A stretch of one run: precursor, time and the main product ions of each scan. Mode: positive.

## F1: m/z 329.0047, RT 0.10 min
80.9758   6%
98.9846   100%
174.9917   40%
176.9872   16%
250.9998   23%
252.9994   36%
310.8787   5%
329.0060   74%

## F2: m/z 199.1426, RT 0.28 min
54.9848   4%
56.9639   4%
57.9358   16%
74.0953   3%
84.0789   4%
85.9375   5%
97.9888   6%
98.9578   31%
98.9703   38%
99.0095   4%
113.9797   8%
115.0462   6%
116.9425   23%
126.9610   5%
129.0966   4%
138.9607   6%
138.9967   4%
139.9963   8%
140.0337   5%
157.0896   26%
157.1260   11%
157.9450   5%
157.9675   100%
158.0073   17%
180.9705   15%
181.0115   6%

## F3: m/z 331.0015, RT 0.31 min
80.9746   3%
91.0525   19%
92.0552   14%
98.9801   100%
100.9870   3%
121.0597   5%
123.0731   4%
138.0846   36%
149.0170   27%
150.0188   21%
174.9827   17%
176.9815   36%
205.0749   7%
206.0730   4%
206.0863   10%
210.8621   26%
210.8896   7%
211.0224   5%
239.0835   5%
239.1095   7%
252.9911   36%
254.1112   15%
254.9828   16%
270.0956   3%
270.9221   8%
313.2538   5%
314.1088   21%
314.1361   52%

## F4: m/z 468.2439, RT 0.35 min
112.8972   3%
114.8925   5%
140.0681   5%
155.0691   25%
173.0804   25%
217.1066   73%
235.1168   10%
252.8534   4%
261.1283   16%
284.9720   7%
303.9467   6%
321.0353   5%
323.1613   5%
323.1809   7%
327.1324   3%
345.1602   9%
389.1836   9%
394.0410   6%
395.1158   7%
415.3121   6%
433.2102   100%
451.1449   4%
451.1723   26%
451.2148   60%
468.2445   82%

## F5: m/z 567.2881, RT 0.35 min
111.0461   6%
112.8975   18%
138.9347   6%
155.0698   53%
173.0816   36%
208.1031   12%
217.1078   59%
218.9440   8%
239.0031   6%
261.1360   23%
292.8722   7%
300.9403   9%
316.1519   5%
323.1671   5%
326.9665   5%
345.1637   8%
389.1779   29%
424.2028   8%
433.2130   69%
455.2100   11%
484.8799   12%
506.9561   6%
532.2446   30%
532.2636   9%
549.7629   9%
558.7696   10%
558.8004   13%
567.2813   100%

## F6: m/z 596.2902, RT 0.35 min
112.8955   42%
114.8943   41%
136.9400   63%
173.0751   31%
217.1039   58%
218.9417   59%
234.9166   54%
236.9180   58%
268.8320   69%
276.8992   100%
292.8789   70%
308.8489   32%
316.9188   81%
318.9104   31%
318.9311   50%
400.7068   29%
416.8598   30%
432.8269   41%
496.8979   49%
497.9205   49%
498.6927   78%
498.7012   66%
498.8860   93%
514.8475   55%
535.9792   34%
561.2523   67%
578.2086   29%
579.2034   41%

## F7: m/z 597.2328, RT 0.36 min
112.8987   18%
136.9397   35%
138.9364   12%
186.9958   29%
218.9425   29%
220.9418   27%
234.9167   17%
253.0225   18%
268.9988   70%
276.9074   14%
292.8677   16%
300.9436   17%
302.9441   12%
316.9181   30%
318.9100   17%
318.9259   17%
398.9240   17%
400.9294   13%
401.0793   26%
416.8933   14%
432.8389   18%
433.0070   74%
496.8984   16%
498.8776   20%
498.9040   35%
514.8460   15%
515.0059   54%
597.2260   100%

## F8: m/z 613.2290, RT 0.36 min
112.8936   7%
120.9673   7%
136.9398   13%
186.9922   7%
202.9700   29%
218.9433   11%
234.9211   12%
236.9134   10%
268.9957   25%
276.9046   6%
284.9703   81%
292.8763   13%
300.9421   8%
313.1096   5%
316.9183   12%
318.9193   12%
325.1203   9%
332.8938   7%
366.9716   7%
416.8923   8%
433.0081   23%
448.9768   83%
513.2109   7%
514.8443   5%
514.8782   25%
514.9943   7%
530.9809   49%
613.2272   100%

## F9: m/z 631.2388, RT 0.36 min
112.8996   6%
114.8966   4%
136.9405   10%
173.0786   5%
218.9420   7%
220.9411   5%
286.9706   4%
292.8811   5%
294.8718   11%
299.1412   23%
334.8874   8%
345.1545   6%
353.0607   3%
369.0251   5%
435.0570   4%
450.9804   4%
454.1266   3%
466.9662   7%
513.2180   14%
532.8043   5%
532.9852   4%
533.1304   5%
533.1949   7%
571.2280   7%
595.2191   8%
613.2330   4%
613.2470   13%
631.2398   100%

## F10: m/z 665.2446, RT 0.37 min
136.9371   15%
220.9320   9%
233.0908   9%
234.9162   16%
292.8784   18%
294.8735   13%
297.1157   17%
308.8513   12%
315.0968   20%
315.1308   35%
316.9114   12%
332.9000   20%
387.0942   8%
443.1554   18%
469.0501   11%
469.2027   22%
472.8631   8%
496.9058   8%
529.2115   24%
566.9597   9%
567.1838   34%
569.2013   9%
578.9079   10%
604.9426   14%
605.2204   14%
647.2570   11%
648.2504   12%
665.2427   100%

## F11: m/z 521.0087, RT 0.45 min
130.0457   1%
132.0581   7%
157.0535   1%
172.9786   1%
203.0924   4%
301.0721   2%
339.9898   1%
340.0085   1%
411.0368   4%
411.0605   1%
447.9394   1%
449.9741   22%
475.9576   1%
475.9945   1%
476.9326   1%
521.0115   100%

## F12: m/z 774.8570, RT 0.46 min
112.8965   11%
178.8698   18%
415.2119   7%
425.1281   28%
605.2997   17%
701.0567   27%
766.3320   9%
774.8457   100%

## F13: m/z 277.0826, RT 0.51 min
98.9747   20%
156.9348   7%
157.0183   20%
157.0392   4%
157.0524   2%
158.9944   2%
171.1365   2%
203.1024   1%
216.9391   2%
216.9968   8%
217.0711   6%
221.1000   4%
259.1700   1%
277.0862   100%

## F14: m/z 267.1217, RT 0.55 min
69.0368   19%
77.0400   12%
83.0511   3%
83.0845   3%
85.0308   8%
91.0579   15%
93.0738   19%
97.0664   5%
98.9816   7%
105.0721   5%
111.0460   5%
119.0504   5%
121.0670   93%
129.0552   7%
135.0987   8%
139.0331   4%
147.0620   24%
163.1186   6%
183.0861   7%
184.1705   7%
193.1115   9%
225.1796   5%
232.1577   8%
249.1794   8%
249.1939   5%
267.1250   100%

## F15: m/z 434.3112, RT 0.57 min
59.0629   9%
108.0914   2%
119.0853   19%
120.0899   7%
120.0998   2%
121.0917   4%
135.0819   7%
136.0830   5%
137.0835   2%
282.1487   5%
283.1497   4%
350.2075   4%
416.2049   3%
417.2200   66%
434.3121   100%

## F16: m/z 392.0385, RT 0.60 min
85.0301   4%
149.0224   98%
150.0307   83%
167.0329   22%
168.0359   22%
271.9411   100%
280.1821   22%
308.1971   38%
332.0397   63%
374.2564   8%
376.2619   67%

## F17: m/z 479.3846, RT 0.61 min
60.0828   1%
102.1298   11%
103.1342   9%
244.2270   2%
319.2655   3%
327.1085   5%
462.3662   2%
479.3831   100%

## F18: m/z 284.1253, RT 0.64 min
88.1075   3%
114.9662   8%
115.0546   19%
115.0702   10%
135.0426   38%
142.0842   6%
143.0461   7%
156.0634   3%
158.1208   3%
159.0428   8%
161.0946   3%
171.0407   13%
197.1157   5%
199.1056   5%
201.0565   100%
249.1851   13%
266.2250   4%
267.2058   6%

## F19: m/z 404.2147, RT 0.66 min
175.0148   18%
231.0784   4%
275.0668   7%
331.1306   69%
387.1929   100%
404.2185   9%

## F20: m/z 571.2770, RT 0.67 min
201.0585   13%
286.1428   100%
337.1010   31%
337.1423   5%
401.1134   3%
437.1853   3%
511.2340   8%

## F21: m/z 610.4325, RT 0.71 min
221.0907   4%
235.1792   100%
266.9965   6%
281.0488   4%
355.0683   19%
355.0921   5%
452.8652   6%
610.4330   33%

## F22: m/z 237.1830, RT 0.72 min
54.9915   1%
86.0978   20%
87.1019   15%
88.1040   4%
98.9763   44%
115.0694   3%
135.0585   3%
136.0264   3%
149.0246   3%
153.0655   2%
153.0772   2%
157.0516   9%
158.9955   19%
159.0328   24%
159.0652   5%
160.0707   9%
161.0638   8%
163.0510   5%
195.1174   5%
209.1287   4%
219.0544   3%
219.0680   4%
219.0872   2%
237.1852   100%

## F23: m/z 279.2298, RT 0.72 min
98.9755   100%
121.0252   3%
149.0229   59%
158.9960   41%
159.0327   55%
201.0471   31%
205.0845   4%
219.0536   17%
219.0886   14%

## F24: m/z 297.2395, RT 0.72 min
57.0717   5%
69.0781   5%
135.1160   26%
149.0238   8%
149.1505   4%
150.0288   6%
154.0958   8%
166.0002   8%
173.1291   17%
195.0888   4%
195.1391   9%
196.9354   9%
214.1585   35%
237.1229   10%
237.2196   5%
255.1481   40%
255.1752   5%
279.2318   100%
280.1643   21%
297.2371   80%

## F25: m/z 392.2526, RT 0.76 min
57.0713   4%
88.1142   2%
98.9855   2%
113.1276   2%
121.0247   2%
149.0232   31%
150.0280   26%
167.0337   4%
207.1140   8%
207.1363   4%
224.1357   5%
224.1472   7%
271.9379   16%
279.1565   5%
280.1454   5%
280.1714   2%
308.1924   33%
332.0482   1%
333.1723   2%
357.2598   3%
374.2458   36%
374.2707   2%
392.2475   100%

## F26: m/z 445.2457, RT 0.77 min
59.0632   15%
399.3291   1%
399.3530   1%
428.8853   3%
428.8972   7%
445.2455   100%

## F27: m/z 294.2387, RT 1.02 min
57.0744   4%
129.0679   2%
130.9831   2%
131.9485   4%
133.0834   9%
146.0715   6%
151.0950   5%
157.0506   4%
161.0959   69%
165.0503   6%
168.1089   6%
179.1101   6%
203.1086   22%
221.1160   40%
232.2296   3%
234.0470   2%
235.1681   13%
238.1343   17%
241.0904   3%
259.1596   3%
277.1400   5%
277.1768   27%
277.1969   5%
277.2151   5%
277.2291   12%
294.2421   100%

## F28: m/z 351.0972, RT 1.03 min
112.0432   2%
193.0633   14%
197.1325   6%
203.0891   4%
259.0630   1%
266.2271   3%
268.1478   4%
277.0859   21%
290.9597   1%
314.9032   5%
319.2178   4%
351.0986   100%

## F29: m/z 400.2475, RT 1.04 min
88.0761   9%
88.1134   100%
256.9612   4%
300.1645   4%
339.9376   6%
383.2879   14%

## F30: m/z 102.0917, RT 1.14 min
60.0479   100%
60.0835   6%
102.0935   67%

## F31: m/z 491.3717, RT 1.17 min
84.0832   1%
86.1005   2%
104.1099   3%
124.9987   3%
166.0594   4%
184.0713   21%
235.1716   1%
249.1938   2%
264.2697   2%
347.2975   3%
377.2696   11%
391.2766   2%
427.3938   12%
437.3488   5%
455.3272   8%
455.3604   8%
473.3584   18%
473.3863   11%
491.3663   100%

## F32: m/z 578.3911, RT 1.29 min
184.0738   11%
502.3296   6%
520.3376   100%
578.3962   18%

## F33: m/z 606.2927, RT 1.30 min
104.1092   3%
233.9778   2%
288.2307   3%
383.3564   2%
455.1740   3%
496.1949   4%
502.3296   3%
546.2584   2%
547.1802   4%
547.2247   35%
558.2872   3%
571.4570   6%
573.2527   6%
576.2676   2%
576.2964   6%
589.3750   4%
589.4538   2%
606.2894   100%

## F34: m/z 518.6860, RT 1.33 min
123.1186   9%
146.9763   7%
184.0714   13%
313.2753   17%
367.3450   11%
455.1684   21%
455.1985   27%
459.2487   100%
465.3760   17%
483.3727   13%
500.3836   28%
501.3900   4%
502.3259   13%

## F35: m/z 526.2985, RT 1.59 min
104.1084   19%
186.0776   3%
203.0080   3%
262.0755   8%
316.9547   1%
455.3403   3%
466.1391   14%
466.1591   5%
466.1773   3%
478.2802   7%
483.2463   12%
483.2690   4%
496.7693   4%
526.3055   100%

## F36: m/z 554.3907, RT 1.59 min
184.0735   12%
478.3300   8%
496.3392   100%
554.3960   12%

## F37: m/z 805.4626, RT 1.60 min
104.1055   8%
184.0672   3%
459.2444   39%
518.3148   100%
518.3737   5%
597.2842   16%
805.4733   95%

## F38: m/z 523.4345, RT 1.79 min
86.0968   3%
104.1077   21%
105.1107   5%
125.0000   6%
184.0731   100%
185.0756   28%
340.2927   5%
505.3468   60%
521.6995   5%

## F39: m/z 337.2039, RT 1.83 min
112.9883   5%
153.0220   3%
156.9783   4%
170.9927   14%
179.0391   5%
185.0116   5%
194.0937   5%
199.0268   9%
225.0384   4%
236.1482   7%
239.0571   5%
277.1476   3%
279.0907   6%
319.1975   100%
319.2968   4%
320.2943   6%
335.1541   6%

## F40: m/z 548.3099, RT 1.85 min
86.0983   1%
104.1073   6%
125.0009   2%
162.9542   1%
184.0729   19%
273.1770   1%
313.2413   1%
323.2604   1%
324.2785   2%
407.3070   1%
407.3400   1%
444.3231   1%
447.2731   1%
470.3251   1%
471.2867   1%
488.3164   4%
489.2327   18%
513.3448   2%
530.3528   5%
530.3778   3%
531.3126   1%
531.3543   2%
546.5717   1%
546.6014   1%
546.6241   1%
548.3132   100%

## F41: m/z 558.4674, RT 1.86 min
133.1005   4%
149.1355   3%
151.1081   4%
207.1777   9%
225.1816   10%
245.2280   9%
261.2040   9%
263.2337   21%
279.2382   6%
281.2480   100%
281.2799   4%
299.2621   20%
317.2666   62%
369.3485   5%
417.2940   5%
459.4211   4%
469.3999   7%
473.2578   3%
487.4077   4%
505.4199   22%
505.4533   8%
523.4327   41%
532.3347   5%
540.3271   7%
540.4448   6%
541.3901   8%
541.4512   21%
558.4628   95%

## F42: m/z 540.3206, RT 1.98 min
101.0628   3%
104.1063   23%
146.9837   4%
202.9957   15%
238.8854   8%
245.2337   4%
262.0809   14%
283.0419   3%
319.1997   5%
407.3537   7%
436.1834   7%
459.4201   12%
469.4014   29%
473.2737   4%
480.1180   4%
480.1489   8%
480.1690   14%
482.3318   6%
482.3517   22%
482.3774   4%
487.4043   24%
487.4257   17%
492.2816   10%
505.4197   74%
523.2717   8%
523.4312   44%
523.4514   15%
540.3201   100%

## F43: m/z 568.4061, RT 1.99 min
184.0728   11%
492.3458   6%
510.3542   100%
568.4107   11%

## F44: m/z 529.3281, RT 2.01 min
104.1081   10%
136.9303   1%
162.9436   2%
163.0140   1%
184.0740   2%
192.9586   1%
236.9800   1%
240.0988   1%
309.2022   1%
316.9407   1%
327.2916   3%
336.6571   1%
389.1952   2%
433.2138   1%
433.2772   1%
445.2046   5%
447.2072   1%
469.1499   1%
489.2319   2%
490.7878   1%
492.2674   2%
492.2873   1%
492.3438   13%
492.3807   1%
499.3234   1%
499.7932   4%
527.6461   1%
529.3290   100%

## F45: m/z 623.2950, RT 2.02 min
104.1063   8%
195.9325   1%
251.9648   1%
297.0199   2%
324.1843   2%
430.1645   6%
448.1674   2%
460.1731   3%
492.3488   12%
504.2050   4%
507.2554   27%
520.2034   1%
563.2780   34%
563.3972   1%
588.4716   1%
605.2886   1%
623.2971   100%

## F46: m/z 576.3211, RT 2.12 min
88.1131   31%
277.2141   2%
320.1969   1%
320.2079   1%
412.1759   4%
412.2001   2%
454.1891   2%
456.1441   1%
456.1703   6%
516.2109   5%
516.3008   1%
516.3331   2%
516.3500   4%
531.2924   1%
535.2003   1%
541.4545   2%
558.4380   1%
558.4590   2%
559.3845   2%
576.3193   100%

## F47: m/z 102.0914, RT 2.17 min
60.0476   100%
60.0847   8%
102.0929   60%

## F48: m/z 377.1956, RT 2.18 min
98.9729   3%
256.9643   25%
256.9855   11%
295.1931   69%
313.2212   3%
317.1802   6%
321.0357   3%
336.2260   6%
377.1969   100%

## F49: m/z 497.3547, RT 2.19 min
184.0723   3%
185.0793   2%
375.9966   2%
377.1967   54%
377.2231   3%
437.2538   7%
443.3814   2%
497.3563   100%

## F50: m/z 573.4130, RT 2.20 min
256.9653   1%
289.1562   3%
303.1534   2%
453.1861   37%
495.3182   3%
513.2269   2%
513.2566   3%
513.2966   5%
513.3223   16%
519.4361   1%
541.3963   2%
555.4366   8%
555.4920   1%
573.4211   100%

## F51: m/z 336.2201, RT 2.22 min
268.2645   3%
295.1958   100%
295.2253   4%

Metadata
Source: Homo sapiens
Sample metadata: material: plasma
Study: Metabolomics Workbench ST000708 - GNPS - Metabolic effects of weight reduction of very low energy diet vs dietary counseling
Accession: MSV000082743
